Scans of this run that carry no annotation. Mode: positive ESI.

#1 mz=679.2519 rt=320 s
- 337.105 100
- 338.110 19
- 339.111 2
- 365.136 55
- 366.140 11

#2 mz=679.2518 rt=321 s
- 109.065 1
- 133.100 1
- 221.112 1
- 337.106 100
- 337.232 2
- 338.109 19
- 365.137 56
- 366.084 1
- 366.138 13
- 367.142 2

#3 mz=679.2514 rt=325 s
- 131.087 2
- 165.091 2
- 233.192 2
- 243.099 2
- 319.194 8
- 335.191 3
- 337.105 66
- 337.203 11
- 338.109 10
- 338.210 2
- 339.105 3
- 351.185 6
- 352.187 2
- 355.210 3
- 365.137 100
- 366.140 20
- 367.144 7
- 435.096 2
- 676.315 3
- 676.399 4
- 676.900 3
- 677.343 2

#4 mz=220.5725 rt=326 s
- 77.037 25
- 95.048 7
- 105.034 100
- 106.036 22
- 117.003 10
- 123.076 5
- 132.978 5
- 134.985 5
- 146.004 5
- 150.982 8
- 158.995 4
- 160.991 20
- 163.082 14
- 168.953 5
- 173.210 7
- 179.000 23
- 180.005 6
- 182.986 5
- 197.013 25
- 209.069 5
- 215.022 49
- 218.042 6

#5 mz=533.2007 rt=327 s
- 77.038 3
- 105.033 36
- 106.037 3
- 117.000 2
- 160.991 7
- 163.075 24
- 164.079 4
- 179.001 8
- 197.011 6
- 215.022 6
- 301.108 9
- 302.118 2
- 341.071 1
- 362.128 100
- 363.129 13
- 364.128 3
- 381.101 2
- 399.115 3
- 503.140 12
- 504.141 4
- 521.152 4
- 522.154 1

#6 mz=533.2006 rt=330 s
- 105.033 33
- 106.037 2
- 149.060 3
- 160.991 8
- 163.075 31
- 164.078 2
- 179.002 7
- 197.011 6
- 215.021 4
- 301.109 26
- 302.112 2
- 362.128 100
- 363.131 13
- 364.127 2
- 381.101 2
- 399.110 6
- 400.118 2
- 503.142 14
- 504.141 4
- 505.148 1
- 521.155 4
- 522.156 2

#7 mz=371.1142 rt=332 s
- 77.038 8
- 85.058 1
- 95.047 2
- 105.033 100
- 106.036 11
- 109.963 1
- 163.028 1
- 163.075 43
- 163.988 2
- 164.079 3
- 166.992 2
- 170.990 1
- 193.014 2
- 196.957 1
- 197.016 1
- 253.016 1
- 277.032 2
- 280.034 1
- 295.032 1
- 311.058 3
- 341.030 2
- 369.143 1

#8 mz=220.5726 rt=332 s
- 77.036 9
- 105.033 100
- 106.036 10
- 132.971 2
- 147.118 2
- 160.992 8
- 162.978 2
- 163.076 15
- 163.107 2
- 164.069 3
- 164.977 2
- 179.001 13
- 180.152 2
- 194.031 2
- 194.970 2
- 197.014 14
- 198.014 2
- 212.986 4
- 213.995 2
- 214.990 2
- 215.023 11
- 216.021 3

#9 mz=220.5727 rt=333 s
- 77.038 6
- 96.052 3
- 105.032 100
- 106.036 9
- 112.995 3
- 133.018 3
- 147.983 3
- 160.992 19
- 163.008 3
- 163.053 3
- 163.076 16
- 164.078 5
- 172.991 3
- 178.002 3
- 179.003 14
- 179.998 3
- 194.977 3
- 197.012 18
- 199.006 3
- 209.066 10
- 211.022 3
- 215.020 13

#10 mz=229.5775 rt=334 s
- 77.037 37
- 95.046 9
- 105.033 100
- 107.082 11
- 108.081 7
- 117.001 14
- 123.051 8
- 130.996 8
- 145.016 8
- 149.063 8
- 155.036 11
- 159.120 6
- 160.990 30
- 163.076 8
- 167.064 10
- 178.999 20
- 180.004 7
- 189.051 6
- 197.014 29
- 209.064 18
- 215.025 25
- 216.038 9

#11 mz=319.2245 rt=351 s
- 85.099 9
- 89.059 11
- 97.102 8
- 133.083 6
- 146.103 7
- 149.058 6
- 151.093 8
- 157.011 6
- 163.000 10
- 169.084 6
- 205.090 7
- 208.107 7
- 220.131 10
- 231.215 8
- 240.139 15
- 257.116 7
- 281.120 6
- 299.090 8
- 299.212 6
- 311.072 8
- 317.198 10
- 319.225 100

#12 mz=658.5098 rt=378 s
- 85.100 13
- 87.043 9
- 89.059 100
- 90.063 8
- 99.116 13
- 133.086 83
- 134.088 8
- 177.112 49
- 183.211 10
- 221.142 24
- 239.148 9
- 265.166 8
- 271.265 15
- 283.170 12
- 309.193 9
- 315.289 9
- 355.282 14
- 459.277 24
- 460.283 12
- 641.487 44
- 642.488 22
- 658.512 54

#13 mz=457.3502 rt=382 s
- 133.098 2
- 149.095 2
- 155.085 1
- 167.108 2
- 189.163 3
- 207.173 3
- 222.985 2
- 229.158 6
- 233.153 3
- 248.036 2
- 250.167 2
- 264.277 2
- 289.215 2
- 325.150 2
- 325.205 2
- 352.182 2
- 399.323 3
- 415.188 3
- 455.216 2
- 455.267 2
- 455.354 11
- 457.351 100

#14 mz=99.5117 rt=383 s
- 87.001 19
- 88.003 48
- 89.000 17
- 93.000 14
- 94.027 15
- 96.007 18
- 96.980 22
- 97.009 100
- 97.027 15
- 98.005 25

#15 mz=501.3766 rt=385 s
- 113.061 2
- 123.043 2
- 131.002 3
- 140.114 2
- 167.104 3
- 176.076 2
- 177.124 2
- 179.111 2
- 188.107 2
- 211.130 2
- 255.017 2
- 290.178 3
- 331.038 2
- 350.234 2
- 374.667 3
- 379.168 2
- 395.991 2
- 415.174 3
- 433.183 3
- 445.197 2
- 445.847 2
- 501.377 100

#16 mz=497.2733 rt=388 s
- 85.100 3
- 89.059 3
- 103.078 1
- 109.102 2
- 119.087 1
- 133.086 2
- 135.078 1
- 195.100 1
- 209.092 2
- 247.230 1
- 285.174 1
- 287.147 1
- 303.182 3
- 319.152 2
- 339.167 1
- 345.255 1
- 367.211 1
- 395.198 2
- 441.213 2
- 442.219 1
- 494.350 1
- 497.275 100

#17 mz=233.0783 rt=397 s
- 91.054 14
- 114.966 10
- 115.967 10
- 132.965 11
- 133.969 9
- 149.006 12
- 154.026 10
- 167.948 7
- 169.917 4
- 173.085 8
- 177.090 32
- 180.114 16
- 207.124 9
- 212.036 4
- 233.078 100

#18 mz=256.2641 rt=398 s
- 84.082 6
- 97.102 9
- 110.101 4
- 117.955 6
- 119.079 9
- 121.101 7
- 128.109 14
- 139.998 4
- 159.994 8
- 177.157 8
- 192.870 10
- 195.207 9
- 215.894 7
- 217.001 11
- 217.037 6
- 233.901 8
- 249.925 7
- 256.267 100

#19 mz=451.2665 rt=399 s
- 95.083 2
- 181.050 3
- 198.987 3
- 205.008 3
- 211.994 3
- 239.139 3
- 251.129 2
- 253.070 2
- 263.248 3
- 323.263 5
- 337.101 3
- 345.682 2
- 347.254 5
- 365.234 3
- 367.124 3
- 381.105 2
- 385.917 3
- 387.018 3
- 448.321 3
- 449.197 2
- 449.289 11
- 451.268 100

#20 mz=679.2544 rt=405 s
- 81.069 6
- 118.076 7
- 135.078 6
- 145.103 7
- 149.062 8
- 171.122 5
- 173.101 8
- 257.184 5
- 260.241 6
- 271.108 6
- 278.220 5
- 287.136 6
- 307.070 5
- 337.107 57
- 338.107 11
- 339.293 5
- 364.256 9
- 365.137 100
- 366.143 24
- 367.138 10
- 677.400 7
- 677.484 58

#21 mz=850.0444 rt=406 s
- 149.144 7
- 166.996 9
- 173.990 8
- 197.085 8
- 221.150 9
- 227.932 7
- 234.029 7
- 245.934 13
- 319.936 8
- 327.158 9
- 439.270 10
- 543.965 8
- 563.978 8
- 655.984 7
- 659.735 8
- 675.982 29
- 808.008 100
- 808.960 10
- 808.999 11
- 828.572 7
- 847.479 13
- 850.046 8

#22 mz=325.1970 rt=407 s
- 85.063 8
- 93.069 12
- 120.995 9
- 137.055 7
- 138.006 14
- 140.982 15
- 149.015 14
- 164.022 9
- 167.011 6
- 168.182 4
- 170.120 13
- 179.139 9
- 197.082 12
- 220.865 9
- 245.846 11
- 263.846 9
- 269.222 9
- 274.920 7
- 307.267 7
- 308.268 10
- 325.200 100

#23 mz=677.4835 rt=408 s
- 95.085 10
- 121.099 7
- 135.119 8
- 151.112 7
- 175.154 5
- 225.164 6
- 227.181 5
- 307.271 7
- 325.202 5
- 325.286 6
- 337.063 7
- 337.108 19
- 365.137 68
- 366.135 8
- 367.136 7
- 396.423 5
- 413.291 5
- 483.379 6
- 489.337 7
- 544.237 6
- 674.374 6
- 677.478 100

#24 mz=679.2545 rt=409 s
- 99.044 5
- 100.051 6
- 108.996 5
- 135.115 5
- 145.103 7
- 171.129 8
- 209.110 5
- 211.059 5
- 235.026 7
- 261.049 5
- 263.023 5
- 298.150 5
- 307.272 6
- 337.105 52
- 338.122 7
- 358.699 5
- 365.135 71
- 366.141 14
- 653.702 5
- 662.440 5
- 677.427 12
- 677.480 100

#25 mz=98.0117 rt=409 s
- 78.983 10
- 86.009 8
- 88.004 100
- 96.010 14

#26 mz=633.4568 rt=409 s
- 95.058 4
- 115.075 3
- 128.063 3
- 149.024 3
- 165.089 4
- 229.194 5
- 235.060 4
- 279.162 3
- 291.045 4
- 295.154 4
- 333.218 5
- 337.102 5
- 357.260 3
- 367.923 4
- 376.226 3
- 403.235 3
- 448.183 4
- 526.411 3
- 631.382 5
- 631.428 11
- 631.493 3
- 633.459 100

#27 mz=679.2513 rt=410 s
- 95.086 8
- 133.103 7
- 197.114 12
- 224.134 10
- 337.105 75
- 338.115 24
- 359.308 10
- 365.136 100
- 366.143 17
- 460.130 7
- 464.291 9
- 493.783 7
- 500.371 7
- 551.447 8
- 561.355 7
- 578.879 8
- 607.266 8
- 607.361 9
- 631.966 7
- 659.182 7
- 665.471 9
- 677.488 65

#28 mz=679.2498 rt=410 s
- 89.059 6
- 95.083 8
- 98.082 6
- 124.997 7
- 151.074 10
- 151.110 6
- 251.054 8
- 256.090 9
- 262.054 6
- 275.180 7
- 337.107 100
- 338.104 11
- 353.201 6
- 365.137 94
- 366.137 29
- 367.143 7
- 435.347 10
- 477.271 7
- 514.448 6
- 677.340 7
- 677.418 6
- 677.492 36

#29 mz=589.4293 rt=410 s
- 95.087 4
- 97.099 4
- 98.057 5
- 134.973 4
- 143.084 3
- 152.077 4
- 176.149 3
- 192.905 3
- 217.161 5
- 237.184 3
- 265.179 4
- 275.086 4
- 303.181 3
- 318.205 3
- 365.128 4
- 365.245 3
- 397.230 3
- 504.256 4
- 529.993 3
- 586.406 5
- 587.095 4
- 589.431 100

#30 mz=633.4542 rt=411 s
- 163.109 7
- 191.172 7
- 194.945 7
- 208.125 8
- 209.117 7
- 231.175 8
- 258.849 7
- 259.030 8
- 273.183 10
- 293.136 8
- 307.250 7
- 307.280 8
- 347.236 7
- 353.266 7
- 373.144 7
- 401.240 8
- 460.659 7
- 468.323 7
- 613.450 9
- 631.187 8
- 631.416 11
- 633.458 100

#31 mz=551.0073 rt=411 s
- 95.010 50
- 115.963 32
- 117.962 46
- 133.974 15
- 185.048 14
- 212.914 13
- 233.072 16
- 247.931 13
- 263.041 14
- 264.059 17
- 338.106 13
- 408.214 12
- 424.984 14
- 432.230 13
- 472.496 12
- 480.986 27
- 526.492 13
- 526.993 12
- 527.999 16
- 537.000 21
- 549.305 14
- 549.373 100

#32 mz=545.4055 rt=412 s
- 107.086 3
- 133.082 4
- 135.120 4
- 146.848 5
- 157.052 3
- 157.105 3
- 169.035 3
- 177.118 4
- 194.110 4
- 197.116 3
- 233.065 3
- 234.086 3
- 263.188 4
- 309.183 4
- 319.107 10
- 337.113 6
- 343.160 4
- 421.858 4
- 431.242 13
- 463.242 4
- 487.297 9
- 545.405 100

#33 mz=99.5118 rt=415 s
- 78.995 10
- 79.995 8
- 88.004 45
- 97.011 100
- 98.005 17

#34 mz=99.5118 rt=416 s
- 78.998 24
- 88.005 44
- 88.024 11
- 97.008 100
- 98.006 50

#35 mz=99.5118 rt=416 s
- 78.997 16
- 80.973 11
- 84.000 11
- 84.942 11
- 88.003 63
- 88.996 11
- 96.001 11
- 97.010 100
- 98.007 11

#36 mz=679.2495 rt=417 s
- 109.100 6
- 133.100 9
- 189.005 6
- 201.126 6
- 211.099 7
- 221.084 6
- 233.780 6
- 253.133 7
- 283.121 8
- 337.103 18
- 338.119 11
- 339.114 6
- 346.276 6
- 355.275 6
- 365.136 100
- 366.132 11
- 427.161 6
- 664.233 6
- 670.406 6
- 675.475 7
- 677.422 13
- 677.472 9

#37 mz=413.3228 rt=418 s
- 95.083 11
- 101.056 9
- 109.034 7
- 115.041 7
- 130.997 11
- 135.077 7
- 159.992 6
- 172.104 10
- 219.072 11
- 243.010 11
- 243.142 8
- 256.257 7
- 319.297 11
- 331.312 8
- 333.100 10
- 337.191 7
- 350.921 7
- 353.284 8
- 369.263 9
- 379.337 7
- 411.183 8
- 413.324 100

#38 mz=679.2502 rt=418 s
- 116.073 5
- 147.114 5
- 184.066 8
- 195.147 5
- 267.086 7
- 310.694 6
- 322.111 6
- 337.105 54
- 337.210 5
- 338.103 10
- 365.066 7
- 365.137 100
- 366.136 30
- 367.147 6
- 369.226 6
- 417.753 7
- 429.255 7
- 522.799 6
- 552.313 6
- 625.474 5
- 675.960 6
- 676.517 5

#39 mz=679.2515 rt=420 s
- 83.080 6
- 85.064 6
- 207.073 7
- 269.126 6
- 337.108 77
- 338.107 21
- 339.115 6
- 364.100 7
- 365.085 6
- 365.138 100
- 366.139 34
- 367.141 6
- 368.158 8
- 398.197 6
- 399.212 6
- 406.228 7
- 508.332 6
- 517.517 6
- 569.553 6
- 595.605 6
- 677.419 23
- 677.485 9

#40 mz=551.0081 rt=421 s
- 95.009 23
- 115.963 100
- 133.085 19
- 146.962 21
- 190.093 22
- 195.121 22
- 212.073 21
- 247.053 19
- 281.879 20
- 337.102 30
- 338.110 62
- 425.995 19
- 451.475 20
- 462.998 19
- 469.496 26
- 471.993 31
- 480.995 41
- 481.984 35
- 527.986 55
- 528.986 43
- 536.999 79
- 538.492 28

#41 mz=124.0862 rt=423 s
- 116.971 32
- 124.087 100

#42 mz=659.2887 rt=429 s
- 85.101 6
- 94.081 6
- 99.080 6
- 111.077 5
- 137.138 6
- 149.063 9
- 153.066 6
- 165.057 7
- 167.065 6
- 193.098 6
- 197.078 6
- 199.150 8
- 230.011 6
- 252.073 5
- 255.160 6
- 319.107 7
- 337.118 6
- 380.248 6
- 403.192 7
- 456.227 6
- 656.451 7
- 659.290 100

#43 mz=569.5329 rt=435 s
- 77.004 9
- 79.055 8
- 85.102 5
- 95.016 5
- 95.087 5
- 99.060 9
- 113.077 7
- 133.951 6
- 189.101 5
- 211.106 7
- 237.153 5
- 271.857 6
- 310.323 5
- 366.725 5
- 426.345 5
- 453.341 6
- 520.352 7
- 528.036 5
- 528.989 5
- 537.505 5
- 566.351 9
- 569.532 100

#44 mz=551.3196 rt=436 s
- 95.011 12
- 115.964 7
- 135.971 5
- 211.094 4
- 224.058 4
- 226.049 5
- 309.155 5
- 327.192 4
- 331.210 7
- 338.118 5
- 341.156 4
- 356.068 4
- 392.817 4
- 403.289 5
- 421.208 4
- 451.264 6
- 471.984 11
- 477.231 7
- 481.498 6
- 527.982 4
- 549.412 4
- 551.320 100

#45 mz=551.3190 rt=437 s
- 117.960 12
- 157.069 5
- 223.063 12
- 225.042 20
- 234.965 6
- 243.135 5
- 266.998 6
- 275.169 6
- 299.059 10
- 302.055 6
- 355.081 5
- 371.105 8
- 416.476 6
- 431.484 5
- 454.479 7
- 472.484 5
- 477.253 6
- 528.989 13
- 536.996 7
- 544.510 6
- 549.346 6
- 551.320 100

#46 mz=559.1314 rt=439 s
- 99.079 10
- 105.068 8
- 115.075 8
- 135.116 14
- 179.110 8
- 189.008 11
- 189.123 9
- 209.049 8
- 224.058 8
- 225.055 12
- 226.044 13
- 268.982 8
- 270.968 8
- 276.241 8
- 340.299 8
- 357.073 12
- 373.101 12
- 421.124 8
- 443.278 9
- 528.426 8
- 556.414 8
- 559.134 100

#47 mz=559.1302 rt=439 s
- 89.059 4
- 90.062 5
- 123.041 11
- 179.009 6
- 184.074 5
- 191.998 4
- 193.980 4
- 207.031 9
- 207.133 4
- 225.055 4
- 233.197 5
- 281.202 4
- 312.162 4
- 313.168 4
- 329.381 6
- 356.062 7
- 357.695 5
- 357.898 5
- 373.108 7
- 525.299 4
- 557.282 7
- 559.130 100

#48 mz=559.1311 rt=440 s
- 105.036 9
- 135.115 10
- 147.114 12
- 167.035 9
- 183.140 11
- 225.070 10
- 238.008 11
- 279.226 11
- 284.157 10
- 299.062 10
- 301.178 9
- 311.158 12
- 315.000 10
- 330.150 9
- 337.111 13
- 357.067 16
- 361.169 12
- 375.089 11
- 427.106 10
- 500.110 16
- 530.664 10
- 559.132 100

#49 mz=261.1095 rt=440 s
- 116.972 13
- 118.966 15
- 120.987 15
- 128.959 11
- 131.036 10
- 131.063 6
- 145.814 6
- 146.161 6
- 148.078 10
- 174.026 16
- 196.860 7
- 201.864 6
- 204.946 12
- 207.001 9
- 210.883 15
- 216.134 9
- 230.887 6
- 233.905 9
- 243.887 23
- 243.992 6
- 251.907 8
- 261.111 100

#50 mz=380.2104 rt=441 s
- 136.989 20
- 139.003 19
- 140.982 52
- 142.999 20
- 144.992 22
- 145.017 23
- 152.987 28
- 155.003 30
- 170.991 31
- 174.990 76
- 176.993 31
- 185.011 33
- 185.044 20
- 189.007 62
- 198.999 23
- 203.020 33
- 209.079 27
- 213.035 43
- 337.172 46
- 339.175 35
- 340.182 23
- 357.193 100

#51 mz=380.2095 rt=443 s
- 126.986 37
- 130.999 47
- 140.989 33
- 142.999 67
- 144.995 41
- 164.989 33
- 167.008 32
- 170.993 41
- 174.987 54
- 184.983 41
- 185.009 63
- 189.008 47
- 199.001 37
- 199.026 73
- 203.024 51
- 241.073 37
- 251.132 31
- 337.169 65
- 339.184 100
- 341.185 65
- 357.195 98
- 359.192 30

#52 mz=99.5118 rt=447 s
- 78.997 13
- 88.003 29
- 89.001 5
- 97.009 100
- 97.116 5
- 98.006 46

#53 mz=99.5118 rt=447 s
- 76.935 9
- 78.997 17
- 84.994 10
- 85.941 5
- 88.004 100
- 89.001 10
- 90.937 5
- 96.963 10
- 97.010 48

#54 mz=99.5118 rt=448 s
- 78.996 19
- 79.996 8
- 83.986 5
- 84.944 5
- 85.021 7
- 88.004 24
- 89.007 10
- 96.870 5
- 97.009 100
- 97.131 10
- 98.001 5

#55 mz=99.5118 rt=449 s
- 76.933 4
- 78.998 17
- 82.065 6
- 88.005 91
- 89.001 9
- 97.008 100
- 98.005 24

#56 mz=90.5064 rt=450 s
- 78.998 100
- 87.987 31
- 88.003 10

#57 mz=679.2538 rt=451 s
- 123.042 6
- 127.075 4
- 162.910 5
- 178.982 4
- 179.067 4
- 237.168 5
- 249.028 4
- 249.148 4
- 272.065 4
- 307.186 5
- 314.194 5
- 337.105 46
- 338.103 7
- 365.136 100
- 366.144 24
- 367.140 5
- 508.312 4
- 516.424 5
- 601.569 4
- 662.619 5
- 676.486 6
- 677.463 5

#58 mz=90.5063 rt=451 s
- 79.001 32
- 80.537 7
- 88.005 100

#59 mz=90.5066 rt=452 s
- 79.996 7
- 88.003 100
- 88.024 10

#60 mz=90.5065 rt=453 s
- 78.997 22
- 88.506 100

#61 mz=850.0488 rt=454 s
- 105.066 6
- 106.971 5
- 137.139 4
- 169.962 4
- 189.115 5
- 212.062 4
- 227.927 11
- 228.908 4
- 244.929 5
- 245.933 6
- 246.917 4
- 337.105 5
- 337.949 4
- 348.971 4
- 403.059 4
- 403.859 4
- 441.239 4
- 583.966 4
- 675.974 9
- 808.002 100
- 809.004 15
- 830.170 4

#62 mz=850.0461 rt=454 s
- 109.102 3
- 161.133 4
- 167.059 6
- 175.987 4
- 182.966 6
- 193.171 4
- 227.924 5
- 236.959 7
- 248.920 4
- 337.110 6
- 381.271 4
- 395.288 4
- 431.945 6
- 587.496 4
- 655.983 5
- 675.986 10
- 695.991 4
- 769.412 4
- 807.889 4
- 808.001 100
- 809.002 15
- 850.054 12

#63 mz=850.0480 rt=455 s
- 164.958 12
- 167.942 7
- 217.156 5
- 227.927 5
- 228.917 6
- 237.116 6
- 246.922 12
- 249.921 5
- 277.212 5
- 319.146 5
- 337.112 10
- 411.280 6
- 451.955 7
- 535.147 6
- 543.963 9
- 589.490 8
- 670.381 6
- 675.981 10
- 713.310 6
- 807.998 100
- 808.996 22
- 809.660 6

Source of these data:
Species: Homo sapiens
Mass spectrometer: maXis
This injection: recent antibiotic use: <1 month; extract: ethanol extraction; material: stool
Data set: CMI - UVA Fecal Metabolomics 10.11.2018
Tags: CMI, GNPS, Fecal, Metabolomics
